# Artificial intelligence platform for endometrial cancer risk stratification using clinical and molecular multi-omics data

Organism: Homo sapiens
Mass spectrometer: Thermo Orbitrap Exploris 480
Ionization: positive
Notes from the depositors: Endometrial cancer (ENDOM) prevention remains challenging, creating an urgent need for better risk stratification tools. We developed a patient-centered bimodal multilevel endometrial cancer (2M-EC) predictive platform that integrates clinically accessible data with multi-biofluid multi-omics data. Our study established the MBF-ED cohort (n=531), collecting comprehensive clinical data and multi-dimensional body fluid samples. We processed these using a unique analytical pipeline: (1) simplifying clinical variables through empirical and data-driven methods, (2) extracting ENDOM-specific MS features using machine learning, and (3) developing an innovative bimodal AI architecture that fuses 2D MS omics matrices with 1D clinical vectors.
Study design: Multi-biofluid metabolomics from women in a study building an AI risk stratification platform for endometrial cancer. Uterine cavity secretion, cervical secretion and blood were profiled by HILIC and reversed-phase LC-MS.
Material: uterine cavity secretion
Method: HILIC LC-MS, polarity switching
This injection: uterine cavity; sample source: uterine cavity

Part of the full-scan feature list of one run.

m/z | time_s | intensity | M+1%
805.612 | 202 | 8.6e5 | -
517.371 | 202 | 8.5e5 | -
539.414 | 202 | 7.8e5 | 50
602.474 | 202 | 7.7e5 | -
605.425 | 202 | 7.3e5 | -
250.201 | 202 | 6.8e5 | -
441.330 | 202 | 6.8e5 | -
892.656 | 202 | 6.3e5 | -
165.066 | 202 | 5.9e5 | -
497.424 | 202 | 5.0e5 | -
807.637 | 202 | 4.7e5 | -
811.668 | 202 | 2.6e6 | 50
1004.621 | 202 | 1.8e6 | 51
126.066 | 202 | 1.7e6 | -
809.652 | 202 | 9.9e5 | 73
697.526 | 202 | 8.7e5 | -
130.159 | 202 | 8.2e5 | -
585.476 | 202 | 7.4e5 | -
992.618 | 202 | 7.2e5 | -
906.636 | 202 | 7.1e5 | -
833.649 | 202 | 6.4e5 | -
113.046 | 202 | 5.5e5 | -
587.213 | 202 | 5.4e5 | -
299.139 | 203 | 4.5e6 | 21
675.543 | 203 | 3.5e6 | 38
161.071 | 203 | 2.3e6 | -
334.132 | 203 | 2.2e6 | 18
505.327 | 203 | 2.2e6 | 54
155.081 | 203 | 2.0e6 | -
502.814 | 203 | 1.9e6 | 38
271.093 | 203 | 1.8e6 | -
386.326 | 203 | 1.6e6 | 30
424.363 | 203 | 1.4e6 | -
86.060 | 203 | 1.3e6 | -
813.681 | 203 | 1.1e6 | 50
186.112 | 203 | 9.5e5 | -
674.532 | 203 | 8.8e5 | -
573.374 | 203 | 8.4e5 | -
521.792 | 203 | 7.9e5 | 71
310.201 | 203 | 7.4e5 | -
100.039 | 203 | 7.3e5 | -
886.579 | 203 | 7.0e5 | -
329.149 | 203 | 6.1e5 | -
287.078 | 203 | 6.0e5 | -
330.157 | 203 | 5.9e5 | -
781.621 | 203 | 5.8e5 | -
385.292 | 203 | 5.6e5 | -
130.065 | 203 | 5.6e5 | -
796.522 | 203 | 5.5e5 | -
266.285 | 203 | 5.5e5 | -
498.235 | 203 | 5.0e5 | -
541.355 | 203 | 5.0e5 | -
74.097 | 204 | 5.5e6 | -
108.056 | 204 | 4.9e6 | -
300.156 | 204 | 3.2e6 | -
123.055 | 204 | 2.1e6 | -
128.071 | 204 | 2.1e6 | -
590.454 | 204 | 1.8e6 | 33
109.076 | 204 | 1.4e6 | -
100.076 | 204 | 1.3e6 | -
259.075 | 204 | 1.3e6 | -
85.076 | 204 | 1.0e6 | -
328.212 | 204 | 9.7e5 | -
118.032 | 204 | 8.7e5 | -
358.201 | 204 | 8.1e5 | -
293.075 | 204 | 8.1e5 | -
513.805 | 204 | 8.1e5 | -
573.407 | 204 | 7.7e5 | -
476.254 | 204 | 7.6e5 | -
665.245 | 204 | 7.2e5 | -
139.050 | 204 | 7.2e5 | -
316.042 | 204 | 7.2e5 | -
604.312 | 204 | 7.1e5 | -
303.174 | 204 | 7.1e5 | -
588.438 | 204 | 5.8e5 | -
558.332 | 204 | 5.5e5 | -
95.060 | 204 | 5.1e5 | -
652.411 | 204 | 5.0e5 | -
907.530 | 204 | 4.7e5 | -
345.283 | 204 | 2.2e6 | -
359.298 | 204 | 1.2e6 | -
141.999 | 204 | 1.1e6 | -
563.427 | 204 | 6.9e5 | -
528.342 | 204 | 6.5e5 | -
230.073 | 204 | 5.9e5 | -
757.621 | 204 | 5.5e5 | -
382.295 | 204 | 5.3e5 | -
384.311 | 204 | 5.0e5 | -
909.545 | 205 | 1.6e6 | -
392.279 | 206 | 2.2e6 | -
477.176 | 206 | 1.5e6 | -
751.572 | 206 | 1.0e6 | -
158.060 | 206 | 4.7e5 | -
185.963 | 206 | 4.7e5 | -
358.295 | 206 | 5.3e6 | -
208.170 | 206 | 1.9e6 | -
527.339 | 206 | 1.8e6 | 56
492.345 | 206 | 1.6e6 | 33
727.574 | 206 | 1.6e6 | 35
248.036 | 206 | 1.3e6 | -
